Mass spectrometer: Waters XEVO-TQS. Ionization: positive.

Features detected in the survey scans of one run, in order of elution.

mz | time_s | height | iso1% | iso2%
146.527 | 248 | 1.3e6 | - | -
269.359 | 248 | 1.3e6 | - | -
254.573 | 248 | 8.1e5 | - | -
394.751 | 251 | 2.6e6 | - | -
180.579 | 251 | 2.5e6 | - | -
361.467 | 251 | 1.3e6 | - | -
519.823 | 251 | 1.2e6 | - | -
466.120 | 251 | 1.1e6 | - | -
178.467 | 251 | 9.4e5 | - | -
428.547 | 251 | 8.4e5 | - | -
394.687 | 254 | 2.3e6 | - | -
422.403 | 254 | 1.2e6 | - | -
119.003 | 254 | 1.2e6 | - | -
179.875 | 257 | 1.1e6 | - | -
356.474 | 257 | 1.1e6 | - | -
271.919 | 257 | 9.0e5 | - | -
150.175 | 261 | 1.7e6 | - | -
119.067 | 261 | 1.4e6 | - | -
146.975 | 261 | 1.3e6 | - | -
146.655 | 261 | 1.3e6 | - | -
179.747 | 261 | 1.2e6 | - | -
395.455 | 261 | 7.7e5 | - | -
322.870 | 264 | 1.3e6 | - | -
234.090 | 264 | 1.3e6 | - | -
396.159 | 264 | 8.3e5 | - | -
149.855 | 267 | 1.6e6 | - | -
147.167 | 267 | 1.4e6 | - | -
149.663 | 267 | 1.3e6 | - | -
343.929 | 267 | 1.3e6 | - | -
233.834 | 267 | 1.2e6 | - | -
149.983 | 267 | 1.1e6 | - | -
165.089 | 267 | 1.1e6 | - | -
233.770 | 267 | 1.0e6 | - | -
493.132 | 267 | 9.3e5 | - | -
341.304 | 267 | 8.3e5 | - | -
339.640 | 270 | 1.7e6 | - | -
421.571 | 270 | 1.4e6 | - | -
179.939 | 270 | 1.4e6 | - | -
422.723 | 270 | 1.3e6 | - | -
358.330 | 270 | 1.2e6 | - | -
366.715 | 270 | 1.1e6 | - | -
371.068 | 270 | 8.4e5 | - | -
118.875 | 273 | 1.4e6 | - | -
394.879 | 276 | 2.3e6 | - | -
303.923 | 276 | 1.3e6 | - | -
180.259 | 276 | 1.2e6 | - | -
428.868 | 276 | 1.1e6 | - | -
304.307 | 276 | 1.1e6 | - | -
428.803 | 276 | 8.1e5 | - | -
466.248 | 276 | 6.6e5 | - | -
422.467 | 280 | 1.7e6 | - | -
313.781 | 280 | 7.8e5 | - | -
422.019 | 283 | 2.7e6 | - | -
492.876 | 283 | 1.3e6 | - | -
466.184 | 283 | 1.2e6 | - | -
157.920 | 283 | 1.2e6 | - | -
493.068 | 283 | 9.6e5 | - | -
179.683 | 283 | 8.6e5 | - | -
395.519 | 283 | 8.0e5 | - | -
278.768 | 286 | 1.4e6 | - | -
278.960 | 286 | 1.2e6 | - | -
233.578 | 286 | 8.7e5 | - | -
422.979 | 289 | 1.3e6 | - | -
347.513 | 289 | 1.2e6 | - | -
146.911 | 289 | 1.2e6 | - | -
359.099 | 289 | 1.2e6 | - | -
493.004 | 289 | 8.6e5 | - | -
394.559 | 292 | 1.6e6 | - | -
294.962 | 292 | 6.6e5 | - | -
466.312 | 295 | 1.2e6 | - | -
465.864 | 295 | 1.1e6 | - | -
146.719 | 295 | 7.5e5 | - | -
146.847 | 295 | 7.1e5 | - | -
356.794 | 295 | 5.6e5 | - | -
150.111 | 299 | 1.5e6 | - | -
492.684 | 299 | 1.5e6 | - | -
235.883 | 299 | 1.3e6 | - | -
428.932 | 299 | 7.9e5 | - | -
119.259 | 302 | 1.4e6 | - | -
254.893 | 302 | 1.0e6 | - | -
421.507 | 302 | 9.5e5 | - | -
428.675 | 302 | 7.9e5 | - | -
430.212 | 302 | 7.6e5 | - | -
135.582 | 302 | 7.0e5 | - | -
124.252 | 302 | 6.8e5 | - | -
123.804 | 302 | 4.7e5 | - | -
136.030 | 305 | 1.7e6 | - | -
136.094 | 305 | 1.5e6 | - | -
303.859 | 305 | 1.2e6 | - | -
163.553 | 305 | 1.0e6 | - | -
347.449 | 305 | 9.0e5 | - | -
339.384 | 305 | 8.4e5 | - | -
385.982 | 305 | 6.1e5 | - | -
135.710 | 308 | 1.0e6 | - | -
180.067 | 308 | 7.1e5 | - | -
332.791 | 308 | 6.5e5 | - | -
235.819 | 311 | 1.1e6 | - | -
492.940 | 311 | 1.0e6 | - | -
150.175 | 311 | 1.0e6 | - | -
422.531 | 311 | 9.9e5 | - | -
